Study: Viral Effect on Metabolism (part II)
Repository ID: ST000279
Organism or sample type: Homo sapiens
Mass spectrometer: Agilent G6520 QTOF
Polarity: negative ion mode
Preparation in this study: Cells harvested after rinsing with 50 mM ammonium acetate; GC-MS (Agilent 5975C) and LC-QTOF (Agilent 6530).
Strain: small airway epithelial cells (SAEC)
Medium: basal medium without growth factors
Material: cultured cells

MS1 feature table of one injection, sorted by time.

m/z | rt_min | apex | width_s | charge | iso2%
248.048 | 9.42 | 1.8e3 | 48 | - | -
691.975 | 9.42 | 8.4e2 | 33 | - | -
391.240 | 9.42 | 8.4e2 | 25 | - | -
459.310 | 9.42 | 7.6e2 | 12 | - | -
261.055 | 9.46 | 1.5e3 | 23 | - | -
192.069 | 9.46 | 1.2e3 | 101 | - | -
327.013 | 9.47 | 1.2e3 | 24 | - | -
365.258 | 9.47 | 1.1e3 | 5 | - | -
347.082 | 9.47 | 7.6e2 | 8 | - | -
125.041 | 9.49 | 1.2e3 | 12 | - | -
194.057 | 9.49 | 9.4e2 | 27 | - | -
307.015 | 9.49 | 9.3e2 | 14 | - | -
448.262 | 9.49 | 9.1e2 | 90 | - | -
473.284 | 9.49 | 8.0e2 | 67 | - | -
132.936 | 9.52 | 1.6e3 | 93 | - | -
196.999 | 9.52 | 7.9e2 | 10 | - | -
263.045 | 9.54 | 1.3e3 | 8 | - | -
365.110 | 9.54 | 7.7e2 | 49 | - | -
291.104 | 9.56 | 1.0e3 | 9 | - | -
262.073 | 9.56 | 1.0e3 | 20 | - | -
116.070 | 9.56 | 8.3e2 | 16 | - | -
257.049 | 9.57 | 1.1e3 | 12 | - | -
390.250 | 9.57 | 8.7e2 | 19 | - | -
386.817 | 9.57 | 7.7e2 | 65 | - | -
174.958 | 9.59 | 9.8e2 | 7 | - | -
304.168 | 9.59 | 7.7e2 | 49 | - | -
165.020 | 9.62 | 1.3e3 | 67 | - | -
289.073 | 9.62 | 1.1e3 | 39 | - | -
156.985 | 9.62 | 9.2e2 | 27 | - | -
344.988 | 9.64 | 9.7e2 | 11 | - | -
311.170 | 9.64 | 9.6e2 | 10 | - | -
257.044 | 9.66 | 1.3e3 | 15 | - | -
208.935 | 9.66 | 1.2e3 | 19 | - | -
258.920 | 9.66 | 9.5e2 | 54 | - | -
388.134 | 9.66 | 8.5e2 | 68 | - | -
361.189 | 9.66 | 7.7e2 | 85 | - | -
475.296 | 9.67 | 7.7e2 | 40 | - | -
261.056 | 9.69 | 1.4e3 | 20 | - | -
262.071 | 9.69 | 1.0e3 | 13 | - | -
449.284 | 9.69 | 8.4e2 | 8 | - | -
459.306 | 9.69 | 8.2e2 | 13 | - | -
354.851 | 9.69 | 7.7e2 | 34 | - | -
261.127 | 9.69 | 7.6e2 | 16 | - | -
125.042 | 9.72 | 9.5e2 | 39 | - | -
161.012 | 9.74 | 9.1e2 | 44 | - | -
211.063 | 9.76 | 1.4e3 | 22 | - | -
344.980 | 9.76 | 1.1e3 | 11 | - | -
311.168 | 9.76 | 9.7e2 | 11 | - | -
265.146 | 9.76 | 8.0e2 | 52 | - | -
259.070 | 9.76 | 7.6e2 | 19 | - | -
174.059 | 9.77 | 1.6e3 | 70 | - | -
128.035 | 9.79 | 1.5e3 | 15 | - | -
276.048 | 9.79 | 1.0e3 | 32 | - | -
352.037 | 9.79 | 7.6e2 | 30 | - | -
235.183 | 9.81 | 1.4e3 | 8 | - | -
271.012 | 9.81 | 1.1e3 | 18 | - | -
438.088 | 9.81 | 1.1e3 | 12 | - | -
341.032 | 9.81 | 8.3e2 | 8 | - | -
463.279 | 9.81 | 7.7e2 | 11 | - | -
459.069 | 9.81 | 7.6e2 | 16 | - | -
286.102 | 9.82 | 1.5e3 | 50 | - | -
142.017 | 9.82 | 7.8e2 | 16 | - | -
262.074 | 9.84 | 8.7e2 | 17 | - | -
138.020 | 9.84 | 8.5e2 | 39 | - | -
194.984 | 9.86 | 9.7e2 | 8 | - | -
325.183 | 9.86 | 8.5e2 | 20 | - | -
275.218 | 9.86 | 7.8e2 | 49 | - | -
459.311 | 9.87 | 9.3e2 | 16 | - | -
194.936 | 9.89 | 1.7e3 | 49 | - | -
365.262 | 9.91 | 1.3e3 | 21 | - | -
461.291 | 9.91 | 9.2e2 | 9 | - | -
304.172 | 9.91 | 7.7e2 | 12 | - | -
205.053 | 9.92 | 1.4e3 | 238 | - | -
261.125 | 9.94 | 9.4e2 | 21 | - | -
261.057 | 9.96 | 1.3e3 | 41 | - | -
388.137 | 9.96 | 8.3e2 | 12 | - | -
233.002 | 9.97 | 1.2e3 | 8 | - | -
194.987 | 9.97 | 8.7e2 | 4 | - | -
341.027 | 9.97 | 8.6e2 | 10 | - | -
327.016 | 9.99 | 1.3e3 | 52 | - | -
448.260 | 9.99 | 1.0e3 | 18 | - | -
196.993 | 9.99 | 9.0e2 | 16 | - | -
234.998 | 9.99 | 8.8e2 | 19 | - | -
480.968 | 10.01 | 1.2e3 | 35 | - | -
263.104 | 10.01 | 7.6e2 | 10 | - | -
316.063 | 10.02 | 9.2e2 | 97 | - | -
594.960 | 10.02 | 8.6e2 | 9 | - | -
217.076 | 10.04 | 8.9e2 | 12 | - | -
347.089 | 10.04 | 7.7e2 | 29 | - | -
174.958 | 10.06 | 9.1e2 | 13 | - | -
262.070 | 10.06 | 8.8e2 | 5 | - | -
258.920 | 10.07 | 8.4e2 | 31 | - | -
291.100 | 10.09 | 1.1e3 | 35 | - | -
194.986 | 10.09 | 1.1e3 | 16 | - | -
487.279 | 10.09 | 8.9e2 | 8 | - | -
261.127 | 10.09 | 7.8e2 | 7 | - | -
365.261 | 10.11 | 1.1e3 | 8 | - | -
423.093 | 10.11 | 7.5e2 | 33 | - | -
248.054 | 10.12 | 1.5e3 | 6 | - | -
116.998 | 10.12 | 1.1e3 | 42 | - | -
